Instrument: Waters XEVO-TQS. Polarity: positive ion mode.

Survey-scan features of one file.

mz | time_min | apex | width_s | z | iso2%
199.068 | 22.50 | 5.6e6 | 114 | - | -
280.098 | 22.50 | 3.7e6 | 41 | - | -
280.866 | 22.56 | 5.5e6 | 127 | - | -
130.262 | 22.56 | 5.5e6 | 104 | - | -
170.906 | 22.56 | 5.2e6 | 161 | - | -
170.842 | 22.56 | 5.1e6 | 127 | - | -
184.731 | 22.56 | 4.8e6 | 70 | - | -
265.121 | 22.56 | 4.2e6 | 32 | - | -
386.027 | 22.56 | 4.0e6 | 35 | - | -
179.034 | 22.56 | 3.9e6 | 22 | - | -
224.158 | 22.56 | 3.9e6 | 25 | - | -
336.551 | 22.61 | 4.6e6 | 44 | - | -
346.728 | 22.61 | 4.4e6 | 57 | - | -
165.913 | 22.61 | 4.0e6 | 76 | - | -
314.021 | 22.61 | 3.9e6 | 13 | - | -
226.782 | 22.61 | 3.7e6 | 25 | - | -
178.842 | 22.66 | 5.3e6 | 16 | - | -
358.825 | 22.66 | 4.5e6 | 47 | - | -
347.944 | 22.66 | 4.0e6 | 35 | - | -
138.199 | 22.66 | 3.9e6 | 47 | - | -
178.906 | 22.66 | 3.8e6 | 32 | - | -
302.948 | 22.66 | 3.4e6 | 28 | - | -
280.034 | 22.71 | 5.1e6 | 79 | - | -
280.738 | 22.71 | 5.1e6 | 108 | - | -
171.226 | 22.71 | 4.8e6 | 89 | - | -
190.747 | 22.71 | 3.9e6 | 22 | - | -
155.224 | 22.77 | 5.2e6 | 79 | - | -
243.295 | 22.77 | 4.7e6 | 66 | - | -
124.630 | 22.77 | 4.6e6 | 54 | - | -
328.934 | 22.77 | 4.3e6 | 38 | - | -
348.136 | 22.77 | 4.2e6 | 47 | - | -
246.688 | 22.77 | 3.7e6 | 70 | - | -
137.815 | 22.77 | 3.7e6 | 60 | - | -
280.162 | 22.82 | 4.2e6 | 28 | - | -
146.968 | 22.82 | 4.0e6 | 28 | - | -
137.239 | 22.82 | 3.5e6 | 25 | - | -
209.885 | 22.82 | 3.3e6 | 28 | - | -
179.098 | 22.87 | 4.3e6 | 63 | - | -
136.791 | 22.87 | 4.0e6 | 22 | - | -
138.071 | 22.87 | 3.9e6 | 32 | - | -
164.761 | 22.87 | 3.8e6 | 51 | - | -
346.664 | 22.93 | 4.6e6 | 76 | - | -
165.977 | 22.93 | 4.3e6 | 35 | - | -
385.707 | 22.93 | 4.0e6 | 54 | - | -
401.580 | 22.93 | 3.7e6 | 35 | - | -
264.929 | 22.93 | 3.3e6 | 41 | - | -
386.219 | 22.93 | 3.3e6 | 32 | - | -
347.880 | 22.98 | 4.8e6 | 44 | - | -
139.031 | 22.98 | 4.6e6 | 47 | - | -
247.200 | 22.98 | 4.2e6 | 44 | - | -
126.102 | 22.98 | 4.0e6 | 47 | - | -
347.176 | 22.98 | 3.9e6 | 16 | - | -
359.081 | 22.98 | 3.7e6 | 38 | - | -
59.217 | 22.98 | 3.2e6 | 25 | - | -
368.105 | 23.03 | 4.1e6 | 35 | - | -
358.953 | 23.03 | 4.1e6 | 70 | - | -
294.692 | 23.03 | 4.0e6 | 35 | - | -
367.913 | 23.03 | 3.9e6 | 22 | - | -
165.721 | 23.03 | 3.7e6 | 41 | - | -
349.672 | 23.08 | 5.8e6 | 196 | - | -
280.802 | 23.08 | 5.2e6 | 101 | - | -
246.816 | 23.08 | 4.7e6 | 89 | - | -
242.591 | 23.08 | 4.6e6 | 54 | - | -
166.937 | 23.08 | 4.3e6 | 22 | - | -
290.083 | 23.08 | 4.2e6 | 44 | - | -
190.875 | 23.08 | 4.1e6 | 82 | - | -
313.829 | 23.14 | 4.9e6 | 155 | - | -
130.006 | 23.14 | 4.4e6 | 28 | - | -
185.243 | 23.14 | 4.0e6 | 35 | - | -
230.942 | 23.14 | 3.5e6 | 32 | - | -
289.955 | 23.19 | 4.5e6 | 66 | - | -
247.136 | 23.19 | 4.1e6 | 51 | - | -
365.033 | 23.19 | 3.5e6 | 22 | - | -
359.145 | 23.24 | 4.2e6 | 54 | - | -
137.943 | 23.24 | 4.2e6 | 63 | - | -
180.570 | 23.24 | 4.1e6 | 57 | - | -
315.173 | 23.24 | 3.7e6 | 25 | - | -
385.963 | 23.30 | 5.2e6 | 104 | - | -
138.135 | 23.30 | 4.5e6 | 35 | - | -
181.275 | 23.30 | 3.9e6 | 66 | - | -
137.751 | 23.30 | 3.5e6 | 25 | - | -
147.032 | 23.35 | 4.7e6 | 25 | - | -
226.398 | 23.35 | 4.2e6 | 73 | - | -
226.974 | 23.35 | 3.7e6 | 41 | - | -
346.536 | 23.40 | 5.1e6 | 32 | - | -
312.549 | 23.40 | 4.9e6 | 35 | - | -
184.923 | 23.40 | 4.5e6 | 114 | - | -
165.785 | 23.40 | 4.3e6 | 57 | - | -
59.089 | 23.40 | 4.2e6 | 63 | - | -
361.577 | 23.40 | 4.1e6 | 38 | - | -
184.731 | 23.40 | 4.1e6 | 47 | - | -
191.003 | 23.40 | 4.0e6 | 25 | - | -
98.068 | 23.40 | 3.7e6 | 38 | - | -
191.067 | 23.45 | 4.7e6 | 35 | - | -
130.070 | 23.45 | 4.7e6 | 19 | - | -
198.748 | 23.45 | 4.3e6 | 60 | - | -
305.508 | 23.45 | 4.3e6 | 73 | - | -
122.390 | 23.45 | 4.3e6 | 73 | - | -
164.889 | 23.45 | 4.3e6 | 54 | - | -
402.156 | 23.45 | 4.2e6 | 44 | - | -
